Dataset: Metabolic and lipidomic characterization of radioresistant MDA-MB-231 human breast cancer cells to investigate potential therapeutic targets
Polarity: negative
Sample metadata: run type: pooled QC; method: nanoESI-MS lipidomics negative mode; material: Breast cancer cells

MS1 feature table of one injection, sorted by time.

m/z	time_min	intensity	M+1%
579.1	0.58	4.6e3	-
749.6	0.58	3.2e3	-
812.8	0.58	2.9e3	-
622.1	0.58	2.8e3	-
623.0	0.58	2.8e3	-
568.3	0.58	5.7e3	-
587.9	0.58	5.4e3	-
748.4	0.58	4.2e3	-
591.2	0.58	4.1e3	-
610.8	0.59	7.5e3	-
773.7	0.59	3.2e3	-
595.0	0.59	6.3e3	-
606.8	0.59	5.9e3	-
748.6	0.59	5.9e3	-
783.8	0.59	4.4e3	-
784.6	0.59	4.0e3	-
810.8	0.59	3.8e3	-
887.7	0.59	7.4e3	-
790.6	0.59	5.0e3	-
830.7	0.59	3.1e3	-
631.6	0.59	2.9e3	-
550.8	0.59	3.9e3	-
792.4	0.59	3.0e3	-
539.0	0.60	7.0e3	-
593.6	0.60	6.6e3	-
792.4	0.60	2.9e3	-
636.3	0.60	2.8e3	-
612.1	0.60	6.9e3	-
577.0	0.60	5.1e3	-
615.2	0.60	4.7e3	-
844.5	0.60	3.0e3	-
835.4	0.60	5.1e3	-
589.2	0.60	4.0e3	-
833.5	0.60	3.6e3	-
844.6	0.60	3.6e3	-
1068.7	0.60	3.5e3	-
831.3	0.60	3.3e3	-
623.1	0.60	2.8e3	-
764.5	0.60	2.8e3	-
807.9	0.60	6.8e3	-
818.5	0.60	6.7e3	70
539.3	0.60	6.1e3	-
784.4	0.60	5.0e3	-
550.1	0.60	4.9e3	-
549.0	0.60	3.6e3	-
568.0	0.60	6.0e3	-
567.2	0.60	5.2e3	-
632.9	0.60	3.6e3	-
722.6	0.60	3.6e3	73
599.4	0.60	3.1e3	-
577.9	0.61	7.3e3	-
863.6	0.61	6.6e3	-
511.1	0.61	5.8e3	47
616.4	0.61	4.8e3	-
569.3	0.61	3.7e3	-
831.7	0.61	3.5e3	-
1078.6	0.61	2.8e3	-
556.9	0.61	6.1e3	57
614.1	0.61	5.2e3	-
590.3	0.61	4.9e3	-
534.1	0.61	4.2e3	-
766.5	0.61	3.5e3	-
1039.0	0.61	3.0e3	-
534.5	0.61	6.1e3	-
757.9	0.61	5.6e3	-
588.6	0.61	3.4e3	-
750.6	0.61	3.2e3	61
622.4	0.61	3.2e3	-
1012.7	0.61	2.9e3	-
789.7	0.61	5.5e3	-
617.0	0.61	4.8e3	-
591.0	0.61	4.0e3	-
578.6	0.61	3.4e3	-
812.5	0.61	2.8e3	-
610.1	0.61	7.5e3	-
1067.8	0.61	3.2e3	-
837.5	0.61	3.1e3	-
624.2	0.61	3.1e3	-
634.2	0.61	2.9e3	-
580.3	0.62	5.2e3	-
833.4	0.62	3.8e3	-
721.6	0.62	3.3e3	-
1071.0	0.62	2.9e3	64
597.3	0.62	4.7e3	-
747.1	0.62	4.1e3	-
818.4	0.62	5.5e3	-
762.6	0.62	3.9e3	-
864.7	0.62	3.4e3	-
551.7	0.62	3.1e3	-
582.8	0.62	7.3e3	-
556.5	0.62	3.8e3	-
775.6	0.62	3.7e3	-
635.1	0.62	3.0e3	-
1014.4	0.62	2.9e3	88
588.5	0.63	4.5e3	-
593.5	0.63	3.9e3	-
630.8	0.63	3.8e3	-
567.8	0.63	3.8e3	-
551.3	0.63	3.5e3	-
605.8	0.63	3.5e3	-
